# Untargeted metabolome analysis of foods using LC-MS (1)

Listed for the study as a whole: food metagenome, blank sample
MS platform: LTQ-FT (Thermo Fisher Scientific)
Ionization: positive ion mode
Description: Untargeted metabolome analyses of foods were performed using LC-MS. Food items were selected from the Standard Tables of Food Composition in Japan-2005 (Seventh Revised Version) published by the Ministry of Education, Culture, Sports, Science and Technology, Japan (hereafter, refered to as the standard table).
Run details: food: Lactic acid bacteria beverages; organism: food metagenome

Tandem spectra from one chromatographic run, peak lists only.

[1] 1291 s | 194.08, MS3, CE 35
ProductMz   rel_int [%]
=======================
96.9408     5
124.9571    4
166.0701    100
176.2381    3

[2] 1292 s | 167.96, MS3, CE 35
ProductMz   rel_int [%]
=======================
109.9543    98
125.9041    100
127.0092    20
137.9626    22
150.0470    61

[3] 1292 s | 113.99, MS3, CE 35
ProductMz   rel_int [%]
=======================
95.9333     100

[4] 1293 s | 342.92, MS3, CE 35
ProductMz   rel_int [%]
=======================
200.8545    34
289.1382    100
314.3064    37
324.3685    48

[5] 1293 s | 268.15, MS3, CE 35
ProductMz   rel_int [%]
=======================
212.0630    100
252.1783    8

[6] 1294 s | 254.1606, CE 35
ProductMz   rel_int [%]
=======================
194.1730    76
195.0901    100
212.1405    6
220.2538    5
237.1121    58

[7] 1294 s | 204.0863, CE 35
ProductMz   rel_int [%]
=======================
84.0168     4
95.8962     15
113.9766    53
125.9207    37
126.9442    8
138.0016    29
143.9345    57
145.0434    9
149.9835    6
156.0297    16
167.9256    100
185.9378    53
186.9938    7

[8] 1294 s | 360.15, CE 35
ProductMz   rel_int [%]
=======================
276.9382    4
289.0735    13
306.8851    9
324.7658    91
333.3515    5
342.7438    100
350.8278    7

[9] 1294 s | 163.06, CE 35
ProductMz   rel_int [%]
=======================
96.9386     6
116.9556    75
126.8835    11
134.9051    19
144.8221    100

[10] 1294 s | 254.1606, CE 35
ProductMz   rel_int [%]
=======================
194.0983    52
195.0589    100
196.0538    34
212.0956    4
220.0733    3
237.1116    38
238.1864    18

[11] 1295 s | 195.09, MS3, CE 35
ProductMz   rel_int [%]
=======================
97.9534     7
125.0564    10
167.1161    100

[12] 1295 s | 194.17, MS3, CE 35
ProductMz   rel_int [%]
=======================
97.0270     6
125.0360    8
166.0609    100
167.0592    9
177.0871    5

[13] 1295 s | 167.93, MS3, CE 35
ProductMz   rel_int [%]
=======================
107.9454    6
110.0241    97
112.1496    4
121.9730    16
124.1122    5
125.9935    100
127.0225    9
137.8648    27
139.7929    6
150.0383    76

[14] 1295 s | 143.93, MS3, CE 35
ProductMz   rel_int [%]
=======================
126.0714    100

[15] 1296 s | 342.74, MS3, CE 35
ProductMz   rel_int [%]
=======================
324.2111    100

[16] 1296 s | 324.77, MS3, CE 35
ProductMz   rel_int [%]
=======================
138.9991    89
162.9215    100

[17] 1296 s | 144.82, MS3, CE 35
ProductMz   rel_int [%]
=======================
70.9653     3
80.7173     8
84.6800     43
98.8637     25
102.8924    4
108.6703    3
117.0482    6
126.9185    100

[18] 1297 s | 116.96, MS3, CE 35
ProductMz   rel_int [%]
=======================
52.3117     3
68.7538     12
70.7372     25
81.0920     18
98.9263     100

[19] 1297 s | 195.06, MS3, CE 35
ProductMz   rel_int [%]
=======================
97.9706     7
125.0418    9
167.0320    100

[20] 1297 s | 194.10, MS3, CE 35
ProductMz   rel_int [%]
=======================
69.8571     5
125.0332    6
166.0743    100
167.1263    4
176.1826    5

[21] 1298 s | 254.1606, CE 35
ProductMz   rel_int [%]
=======================
194.1576    61
195.1199    100
196.1949    32
212.0607    4
220.1511    4
237.0753    42
238.1322    22

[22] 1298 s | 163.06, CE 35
ProductMz   rel_int [%]
=======================
96.9781     5
102.9004    10
114.9392    8
116.8916    71
126.9157    14
134.8542    17
144.9547    100

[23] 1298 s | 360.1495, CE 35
ProductMz   rel_int [%]
=======================
162.8986    4
179.8334    4
272.7693    3
276.2650    5
288.8658    11
306.8779    8
323.9905    6
324.9452    100
342.1295    31
342.8608    71

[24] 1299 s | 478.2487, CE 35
ProductMz   rel_int [%]
=======================
270.1248    7
288.1276    7
341.2397    4
359.0679    53
442.3700    4
460.2513    100

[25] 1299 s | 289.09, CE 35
ProductMz   rel_int [%]
=======================
127.1072    8
141.0006    3
163.0356    4
168.0922    4
180.9909    5
192.8193    4
208.0566    8
211.0408    9
224.9462    5
240.9996    3
243.1414    10
253.0993    18
261.1237    8
271.0569    100
279.9489    29

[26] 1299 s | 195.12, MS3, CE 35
ProductMz   rel_int [%]
=======================
98.0073     6
125.0150    8
167.0661    100

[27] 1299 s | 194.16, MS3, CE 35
ProductMz   rel_int [%]
=======================
96.9524     4
125.0682    6
166.0766    100
167.1367    11
176.0075    4
177.1453    4

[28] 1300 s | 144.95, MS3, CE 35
ProductMz   rel_int [%]
=======================
68.9221     7
80.9884     14
85.1653     10
96.9307     10
98.9022     34
100.8495    9
114.9133    23
126.9661    100

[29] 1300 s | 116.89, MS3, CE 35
ProductMz   rel_int [%]
=======================
70.9259     9
98.9214     100

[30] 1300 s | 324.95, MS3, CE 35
ProductMz   rel_int [%]
=======================
127.0065    36
145.1710    100
162.7864    60
218.4680    31
271.0017    87
280.7793    47
288.8745    79
307.3815    24

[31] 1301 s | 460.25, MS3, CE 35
ProductMz   rel_int [%]
=======================
171.2082    8
172.9865    37
189.1491    3
229.1662    9
270.1315    40
272.2034    100
287.4223    5
288.1279    24
313.4260    4
323.3900    6
324.1830    3
327.9725    4
331.1280    11
341.1288    11
355.3358    4
359.1959    22
381.2508    6
394.4766    4
398.3580    32
406.8878    5
424.2807    26
442.1887    59

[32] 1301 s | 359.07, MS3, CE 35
ProductMz   rel_int [%]
=======================
241.8763    3
270.1373    10
288.0215    34
297.2990    8
314.1295    11
315.2040    5
323.1398    7
331.1378    20
341.2269    100

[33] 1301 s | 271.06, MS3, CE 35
ProductMz   rel_int [%]
=======================
95.1761     11
97.0395     19
100.9351    16
142.9534    13
165.1292    7
175.0682    6
180.7173    8
193.0498    43
197.1232    21
204.8091    9
213.0964    10
215.4047    6
222.9822    8
225.0583    7
227.1336    10
229.3302    25
235.1621    15
241.3729    13
253.1439    100
256.7824    6

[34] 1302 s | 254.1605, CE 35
ProductMz   rel_int [%]
=======================
194.1172    46
195.0870    100
196.0635    46
212.1865    4
220.1385    3
237.1604    35
238.1510    25

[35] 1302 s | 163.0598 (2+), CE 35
ProductMz   rel_int [%]
=======================
84.9267     4
96.8987     6
102.8269    5
106.9895    4
114.9093    6
116.9028    73
126.9221    11
134.9182    27
144.9423    100

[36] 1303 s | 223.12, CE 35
ProductMz   rel_int [%]
=======================
149.1023    4
159.0108    8
162.9704    14
169.1234    4
177.0263    56
181.1082    4
187.0146    13
193.0771    6
195.0557    7
204.9620    100
206.9858    8

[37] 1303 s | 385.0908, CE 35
ProductMz   rel_int [%]
=======================
258.9192    5
265.0498    3
276.9904    24
294.9189    57
300.8762    5
306.9353    10
325.0753    45
337.1400    4
349.0549    41
367.0631    100

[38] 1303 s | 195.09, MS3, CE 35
ProductMz   rel_int [%]
=======================
97.9501     8
125.0437    10
167.0369    100

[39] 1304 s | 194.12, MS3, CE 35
ProductMz   rel_int [%]
=======================
69.9504     3
97.0097     8
124.8967    6
166.0907    100
176.1259    4
177.1395    5

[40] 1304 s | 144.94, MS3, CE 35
ProductMz   rel_int [%]
=======================
70.9438     5
85.0576     12
96.9953     5
98.7794     30
101.0061    6
103.0441    3
117.0917    3
126.9447    100
